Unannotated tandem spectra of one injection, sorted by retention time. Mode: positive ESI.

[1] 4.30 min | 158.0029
intense [> 40 %]	106.992, 125.003
moderate [10–40 %]	97.008, 128.951, 135.945, 135.982, 146.961, 153.956
faint [≤ 10 %]	76.933, 78.997, 88.969, 89.940, 90.948, 105.935, 107.950, 111.968, 113.964, 114.972, 115.964, 117.960, 121.966, 125.961, 126.006, 130.008, 133.975, 135.970, 148.019, 158.003

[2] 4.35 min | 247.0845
intense [> 40 %]	124.087, 219.091, 224.928
moderate [10–40 %]	123.964, 149.049, 175.064, 193.075, 198.019, 247.085
faint [≤ 10 %]	121.966, 125.019, 125.090, 131.038, 146.980, 147.033, 167.060, 169.045, 183.923, 196.932, 201.932, 206.917, 220.094, 222.932, 223.860, 223.920, 225.108, 229.122, 237.101

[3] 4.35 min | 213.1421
intense [> 40 %]	162.993, 213.142
moderate [10–40 %]	129.048, 145.043, 148.977, 149.941, 195.131
faint [≤ 10 %]	90.948, 113.964, 121.958, 127.969, 128.952, 130.958, 131.027, 131.930, 139.018, 141.001, 146.044, 147.022, 148.968, 149.961, 167.971, 172.977, 179.100, 190.989, 191.024, 196.133, 197.110

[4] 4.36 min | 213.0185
intense [> 40 %]	129.048, 145.043, 162.993, 195.131, 213.020
moderate [10–40 %]	131.027, 131.930, 148.968, 148.977, 149.941, 149.961, 179.100, 197.110
faint [≤ 10 %]	90.948, 113.964, 121.958, 127.969, 128.952, 130.958, 141.001, 146.044, 147.022, 167.971, 172.977, 188.991, 190.989, 191.024, 196.134

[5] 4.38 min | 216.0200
intense [> 40 %]	193.003
moderate [10–40 %]	111.044, 148.977, 150.975, 151.938, 152.964, 155.070, 164.991, 166.982, 173.081, 216.020
faint [≤ 10 %]	83.050, 89.060, 101.060, 129.055, 129.070, 132.955, 133.928, 134.954, 150.965, 160.977, 162.993, 164.982, 172.989, 174.987, 194.007, 198.149, 199.096

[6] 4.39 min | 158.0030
intense [> 40 %]	106.992, 125.003
moderate [10–40 %]	97.008, 128.951, 135.945, 135.982, 146.961, 153.956
faint [≤ 10 %]	76.933, 78.997, 88.968, 90.948, 105.935, 107.950, 108.958, 111.968, 113.964, 114.971, 115.964, 117.960, 121.966, 125.961, 126.006, 130.008, 133.975, 135.970, 148.018, 158.003

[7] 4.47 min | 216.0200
intense [> 40 %]	193.003
moderate [10–40 %]	111.044, 148.977, 150.966, 150.976, 151.938, 152.964, 155.070, 164.991, 166.981, 173.081, 216.020
faint [≤ 10 %]	83.049, 89.060, 101.060, 129.055, 129.070, 132.955, 133.927, 134.954, 151.967, 160.977, 162.993, 164.982, 172.988, 174.987, 194.007, 199.096

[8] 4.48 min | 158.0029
intense [> 40 %]	106.992, 125.003
moderate [10–40 %]	97.008, 115.964, 128.951, 135.945, 135.982, 146.961, 153.956
faint [≤ 10 %]	76.933, 78.997, 88.969, 89.940, 90.948, 107.950, 108.958, 111.968, 113.964, 114.972, 117.960, 121.966, 125.961, 126.006, 130.008, 133.975, 135.970, 148.018, 158.003

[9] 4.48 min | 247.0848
intense [> 40 %]	124.087, 224.928
moderate [10–40 %]	123.964, 149.049, 175.064, 193.075, 198.019, 219.091, 247.085
faint [≤ 10 %]	121.966, 125.019, 125.091, 131.038, 146.980, 148.087, 154.029, 169.045, 183.923, 196.932, 201.128, 201.932, 206.140, 206.917, 220.094, 222.932, 223.033, 223.861, 237.101

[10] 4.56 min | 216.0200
intense [> 40 %]	193.003
moderate [10–40 %]	111.044, 148.977, 150.966, 150.976, 151.938, 152.965, 155.070, 164.993, 173.081, 216.020
faint [≤ 10 %]	83.049, 95.086, 101.060, 123.955, 125.953, 129.055, 129.070, 132.955, 133.927, 134.954, 151.967, 160.977, 162.993, 164.981, 166.982, 172.989, 194.006

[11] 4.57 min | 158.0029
intense [> 40 %]	106.992, 125.002
moderate [10–40 %]	97.008, 115.964, 121.966, 128.951, 135.945, 135.982, 146.961
faint [≤ 10 %]	76.933, 78.997, 88.968, 89.940, 90.948, 92.948, 103.955, 107.950, 111.968, 113.964, 114.972, 117.959, 125.961, 126.006, 130.008, 133.975, 148.018, 153.956, 158.003

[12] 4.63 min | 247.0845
intense [> 40 %]	124.087, 224.928
moderate [10–40 %]	198.019, 219.091
faint [≤ 10 %]	121.966, 123.965, 125.019, 125.091, 131.038, 146.980, 148.087, 149.049, 165.113, 169.046, 175.064, 179.000, 179.154, 183.922, 187.113, 193.075, 196.932, 201.932, 206.917, 219.021, 222.932, 223.860, 237.101, 247.084

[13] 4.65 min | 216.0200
intense [> 40 %]	193.003
moderate [10–40 %]	111.044, 148.977, 150.966, 150.976, 151.938, 152.964, 155.070, 164.993, 173.081
faint [≤ 10 %]	83.049, 89.060, 123.955, 125.953, 129.055, 129.070, 132.955, 133.927, 134.954, 151.967, 160.977, 162.993, 164.982, 166.981, 172.989, 174.987, 194.006, 216.020

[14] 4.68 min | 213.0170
intense [> 40 %]	148.969, 149.940, 162.993, 213.020
moderate [10–40 %]	121.958, 130.958, 131.930, 148.978, 190.989, 191.024
faint [≤ 10 %]	88.952, 90.903, 95.085, 113.964, 121.101, 127.969, 128.952, 129.048, 141.000, 145.043, 149.961, 150.014, 163.986, 166.979, 171.982, 172.956, 172.975, 188.991

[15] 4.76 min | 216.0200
intense [> 40 %]	193.003
moderate [10–40 %]	148.977, 150.966, 150.976, 151.938, 152.965, 155.070, 164.992, 173.081, 216.020
faint [≤ 10 %]	89.060, 95.086, 101.060, 111.044, 123.955, 125.954, 129.055, 129.070, 132.955, 133.927, 134.954, 151.967, 160.977, 162.993, 166.981, 172.989, 174.986, 194.007

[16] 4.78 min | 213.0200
intense [> 40 %]	148.969, 149.941, 162.993, 213.020
moderate [10–40 %]	121.958, 130.958, 131.930, 148.978, 191.024
faint [≤ 10 %]	88.953, 90.903, 95.086, 127.969, 128.953, 129.048, 141.000, 145.043, 149.961, 149.972, 150.014, 163.988, 166.979, 167.951, 171.985, 172.956, 172.976, 188.991, 190.990

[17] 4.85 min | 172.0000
intense [> 40 %]	148.977, 150.014
moderate [10–40 %]	122.019, 132.004
faint [≤ 10 %]	89.940, 90.903, 97.008, 99.003, 107.950, 109.959, 113.964, 120.024, 121.958, 125.961, 130.008, 130.958, 130.966, 131.930, 148.018, 149.940, 149.982

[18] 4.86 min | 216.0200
intense [> 40 %]	193.003
moderate [10–40 %]	148.977, 150.966, 150.976, 151.938, 152.965, 155.070, 164.993, 173.081, 216.020
faint [≤ 10 %]	83.050, 101.060, 111.044, 122.019, 123.955, 125.954, 129.055, 129.069, 132.955, 133.927, 134.954, 151.967, 160.978, 162.993, 166.981, 168.977, 172.989, 194.007

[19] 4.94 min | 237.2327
intense [> 40 %]	189.881, 212.897, 237.233
moderate [10–40 %]	109.959, 191.879, 214.895
faint [≤ 10 %]	81.070, 83.086, 87.044, 95.086, 107.085, 113.964, 153.860, 153.948, 155.858, 155.974, 169.990, 171.871, 171.959, 172.978, 177.091, 183.912, 191.972, 195.088, 213.903, 213.923, 213.941, 214.989

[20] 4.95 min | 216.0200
intense [> 40 %]	193.003
moderate [10–40 %]	148.977, 150.966, 150.976, 151.938, 152.965, 155.070, 164.993, 173.081, 216.020
faint [≤ 10 %]	111.044, 122.020, 123.955, 125.954, 129.055, 129.070, 132.955, 133.927, 134.954, 151.967, 160.977, 162.993, 166.981, 170.975, 172.989, 173.982, 174.988, 194.006

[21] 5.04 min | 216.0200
intense [> 40 %]	193.003
moderate [10–40 %]	148.977, 150.966, 151.938, 152.965, 164.992, 216.020
faint [≤ 10 %]	83.049, 101.060, 111.044, 122.019, 123.955, 125.954, 129.055, 129.070, 132.955, 133.927, 134.954, 150.976, 151.967, 155.070, 160.977, 162.993, 166.981, 172.989, 173.081, 174.991, 194.007

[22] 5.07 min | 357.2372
intense [> 40 %]	339.229, 357.238
moderate [10–40 %]	171.014, 271.129, 340.230, 341.208
faint [≤ 10 %]	81.070, 87.044, 89.060, 133.086, 153.003, 155.019, 161.096, 239.113, 249.185, 272.131, 296.329, 327.177, 340.358, 342.210

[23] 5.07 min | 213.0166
intense [> 40 %]	148.969, 149.941, 162.993, 213.020
moderate [10–40 %]	121.958, 130.958, 131.930, 148.978, 191.024
faint [≤ 10 %]	88.076, 90.903, 95.086, 113.964, 127.969, 128.953, 129.048, 141.000, 144.982, 145.043, 166.979, 167.951, 171.983, 172.957, 172.988, 186.009, 188.991, 190.990, 195.132

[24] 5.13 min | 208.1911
intense [> 40 %]	84.960, 143.997
moderate [10–40 %]	102.970, 115.964, 117.960, 125.986
faint [≤ 10 %]	93.070, 95.086, 101.060, 107.086, 109.101, 120.981, 121.101, 123.974, 125.954, 133.975, 135.970, 149.060, 150.066, 162.007, 163.112, 165.991, 167.013, 167.964, 184.002, 184.970, 185.973, 185.997

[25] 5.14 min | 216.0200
intense [> 40 %]	193.003
moderate [10–40 %]	148.977, 151.938, 152.965, 164.992, 216.020
faint [≤ 10 %]	95.086, 111.044, 122.019, 123.955, 125.954, 129.055, 129.070, 132.955, 133.927, 134.954, 150.966, 150.976, 151.966, 155.070, 160.977, 162.993, 166.981, 172.989, 173.081, 174.954, 174.990, 194.006

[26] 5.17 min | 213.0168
intense [> 40 %]	149.940, 162.993, 213.020
moderate [10–40 %]	130.958, 131.930, 148.969, 148.978, 191.024
faint [≤ 10 %]	90.903, 95.086, 121.958, 127.969, 129.048, 141.000, 145.043, 147.945, 163.987, 163.997, 166.979, 167.951, 172.956, 172.990, 186.009, 188.991, 189.009, 190.990, 191.007, 195.133

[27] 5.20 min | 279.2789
intense [> 40 %]	279.279
moderate [10–40 %]	149.023
faint [≤ 10 %]	81.070, 84.960, 90.977, 93.070, 95.085, 150.027, 204.892, 210.898, 213.922, 228.908, 230.907, 232.906, 234.019, 239.089, 255.921

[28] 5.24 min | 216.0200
intense [> 40 %]	193.003
moderate [10–40 %]	148.977, 164.992, 216.020
faint [≤ 10 %]	111.044, 111.056, 122.019, 129.070, 132.955, 133.927, 134.954, 150.966, 150.976, 151.938, 151.967, 152.965, 155.070, 160.977, 162.993, 165.986, 166.982, 172.989, 173.081, 174.992, 194.007, 199.096

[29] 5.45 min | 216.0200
intense [> 40 %]	193.003
moderate [10–40 %]	148.977, 162.993, 164.991, 216.020
faint [≤ 10 %]	80.948, 111.044, 111.056, 129.070, 133.928, 150.975, 151.938, 155.070, 160.977, 166.982, 173.081, 174.990, 194.006

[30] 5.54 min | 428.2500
intense [> 40 %]	121.966, 144.982
moderate [10–40 %]	103.955, 162.969, 205.028, 219.044, 287.179
faint [≤ 10 %]	85.101, 91.054, 95.085, 122.970, 145.986, 146.002, 162.982, 175.977, 176.997, 180.992, 191.013, 201.033, 204.007, 233.060, 245.132, 247.075, 261.090, 275.107, 288.183, 289.122, 345.185

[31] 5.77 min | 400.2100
intense [> 40 %]	121.966, 144.982
moderate [10–40 %]	103.956, 162.969, 205.029, 259.148
faint [≤ 10 %]	89.060, 122.970, 133.086, 145.986, 146.002, 162.982, 175.977, 176.997, 180.992, 191.013, 194.959, 201.034, 219.044, 233.060, 247.075, 260.152, 261.091, 275.106, 289.121, 300.175, 311.294, 317.154

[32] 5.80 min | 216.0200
intense [> 40 %]	193.003
moderate [10–40 %]	148.977, 162.993, 164.991, 216.020
faint [≤ 10 %]	80.948, 111.055, 150.975, 160.977, 174.992, 194.007

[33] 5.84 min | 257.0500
intense [> 40 %]	162.993, 193.004
moderate [10–40 %]	150.975, 206.018, 213.020, 233.071, 235.069
faint [≤ 10 %]	80.948, 89.060, 120.987, 144.982, 148.977, 151.123, 160.978, 163.998, 164.991, 174.992, 186.009, 189.008, 194.007, 207.001, 207.019, 207.038, 216.019, 225.020, 233.036, 234.074, 235.033

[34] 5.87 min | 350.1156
intense [> 40 %]	268.062
moderate [10–40 %]	269.065, 309.088
faint [≤ 10 %]	80.948, 81.070, 89.060, 95.085, 121.966, 123.965, 133.086, 138.993, 144.982, 151.097, 185.115, 210.009, 227.036, 228.020, 229.014, 251.034, 261.887, 263.884, 268.952, 304.097, 310.092, 350.114

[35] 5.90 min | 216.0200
intense [> 40 %]	164.991, 193.003
moderate [10–40 %]	148.977, 150.975, 151.939, 216.020
faint [≤ 10 %]	80.948, 90.977, 111.044, 111.055, 122.019, 133.929, 149.940, 150.942, 152.965, 155.070, 160.977, 162.993, 165.995, 166.981, 169.951, 171.994, 172.989, 173.081, 174.956, 174.989, 188.007, 194.006

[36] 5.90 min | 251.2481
intense [> 40 %]	251.248
moderate [10–40 %]	205.988, 229.003
faint [≤ 10 %]	80.948, 96.068, 104.107, 121.966, 138.993, 152.047, 155.974, 158.975, 160.990, 181.990, 184.006, 185.014, 187.977, 203.024, 210.993, 227.926

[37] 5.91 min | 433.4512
intense [> 40 %]	433.452
moderate [10–40 %]	393.297
faint [≤ 10 %]	80.948, 82.945, 87.044, 89.060, 90.977, 91.054, 119.085, 133.086, 135.080, 149.023, 177.112, 229.000, 281.172, 360.866, 388.191, 410.894, 415.254

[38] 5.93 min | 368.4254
intense [> 40 %]	368.425
moderate [10–40 %]	324.326
faint [≤ 10 %]	85.101, 95.086

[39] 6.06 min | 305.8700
intense [> 40 %]	176.868, 226.894, 236.859, 238.859, 253.880, 255.881, 256.878, 264.873, 282.883, 300.868
moderate [10–40 %]	84.960, 121.966, 123.964, 162.990, 172.942, 181.001, 197.891, 208.883, 215.902, 254.887, 258.885, 260.885, 276.896, 282.856, 282.931, 283.934, 301.868, 304.300

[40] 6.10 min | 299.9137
intense [> 40 %]	84.960, 197.891, 215.902, 236.878, 253.880, 254.888, 276.863, 276.902, 294.873
moderate [10–40 %]	89.060, 90.948, 118.943, 133.086, 136.954, 164.948, 199.004, 201.001, 204.878, 208.883, 214.902, 226.894, 232.873, 235.915, 236.949, 250.883, 266.879, 277.904, 283.175

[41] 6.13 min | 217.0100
intense [> 40 %]	152.965, 193.003, 195.001
moderate [10–40 %]	111.044, 125.954, 134.954, 148.977, 150.976, 151.938, 151.967, 155.070, 162.993, 173.081
faint [≤ 10 %]	122.019, 129.055, 129.070, 133.927, 133.956, 149.012, 153.937, 160.977, 164.991, 166.981, 170.975, 175.981, 176.973, 194.007, 217.007

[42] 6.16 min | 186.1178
intense [> 40 %]	121.966
moderate [10–40 %]	103.956, 114.956, 116.972, 117.980, 119.975, 144.982, 162.993
faint [≤ 10 %]	84.960, 113.964, 115.964, 116.952, 117.960, 118.967, 123.945, 124.087, 128.951, 132.967, 133.974, 134.962, 139.988, 161.970, 163.940, 163.965, 163.987, 164.030, 181.951, 186.118

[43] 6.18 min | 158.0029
intense [> 40 %]	106.992, 125.003
moderate [10–40 %]	97.008, 115.964, 117.960, 128.951, 135.982, 146.961
faint [≤ 10 %]	76.933, 78.997, 88.969, 90.948, 92.948, 107.950, 111.968, 113.964, 120.023, 121.966, 125.961, 126.006, 130.008, 133.975, 135.945, 135.970, 148.018, 153.956, 158.003

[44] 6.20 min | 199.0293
intense [> 40 %]	106.992, 125.003, 128.951, 146.961, 148.977, 158.003
moderate [10–40 %]	88.968, 97.008, 135.945, 153.956, 158.961, 176.013
faint [≤ 10 %]	78.997, 90.948, 107.950, 114.972, 115.964, 117.960, 125.961, 126.955, 130.008, 130.966, 133.975, 148.018, 149.981, 159.007, 169.977, 176.971

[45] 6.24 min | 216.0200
intense [> 40 %]	193.003
moderate [10–40 %]	111.044, 132.955, 134.954, 148.977, 150.966, 150.976, 151.938, 152.964, 155.070, 164.991, 173.081, 216.020
faint [≤ 10 %]	123.955, 125.954, 129.055, 129.070, 133.927, 151.967, 160.977, 162.993, 164.982, 166.029, 166.981, 170.976, 172.989, 176.014, 194.006

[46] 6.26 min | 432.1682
intense [> 40 %]	268.062, 293.057, 350.115, 391.141, 432.168
moderate [10–40 %]	89.060, 133.086, 252.030, 292.062, 309.088, 334.083, 392.143
faint [≤ 10 %]	84.960, 85.101, 98.984, 119.086, 149.024, 204.018, 227.035, 232.928, 235.998, 269.064, 274.907, 294.059, 309.018, 333.090, 351.117

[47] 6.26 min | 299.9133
intense [> 40 %]	84.960, 197.891, 215.902, 236.950, 253.881, 254.887, 276.900
moderate [10–40 %]	89.060, 133.086, 148.977, 199.004, 201.002, 208.956, 226.894, 235.870, 235.915, 236.879, 236.921, 250.884, 254.931, 283.174
faint [≤ 10 %]	180.888, 213.886, 223.870, 241.881, 248.880, 254.960, 258.892

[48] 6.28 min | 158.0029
intense [> 40 %]	106.992, 125.002
moderate [10–40 %]	97.008, 128.951, 146.961
faint [≤ 10 %]	78.997, 88.968, 90.948, 107.950, 115.964, 117.959, 120.024, 121.966, 125.961, 126.006, 130.008, 133.975, 135.945, 135.970, 135.982, 148.018, 153.956, 158.003

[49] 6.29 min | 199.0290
intense [> 40 %]	106.992, 125.002, 128.951, 146.961, 158.003
moderate [10–40 %]	88.968, 97.008, 135.945, 148.977, 153.956, 158.961, 176.013, 176.971
faint [≤ 10 %]	78.997, 90.948, 107.950, 114.971, 115.964, 117.960, 125.961, 126.955, 130.008, 130.966, 144.966, 148.018, 159.006, 169.977, 174.986

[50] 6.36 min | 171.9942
intense [> 40 %]	148.977, 150.014
moderate [10–40 %]	122.019, 130.966, 132.004
faint [≤ 10 %]	78.997, 88.953, 89.940, 90.903, 90.948, 97.008, 99.003, 107.950, 109.959, 113.964, 120.024, 121.008, 121.958, 125.961, 128.951, 130.008, 131.930, 139.018, 148.018, 149.941, 149.961, 149.980, 171.993

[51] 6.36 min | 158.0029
intense [> 40 %]	106.992, 125.002
moderate [10–40 %]	97.008, 128.951, 135.945, 146.961
faint [≤ 10 %]	78.997, 88.968, 89.940, 90.948, 105.935, 107.950, 108.958, 113.964, 114.971, 115.964, 117.959, 120.024, 121.966, 125.961, 126.006, 130.008, 133.975, 135.970, 135.982, 148.018, 153.956, 158.003

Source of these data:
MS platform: Q Exactive
Sample: run type: blank
Study: ONR RatStudy
Keywords: Sleep Deprivation
Accession: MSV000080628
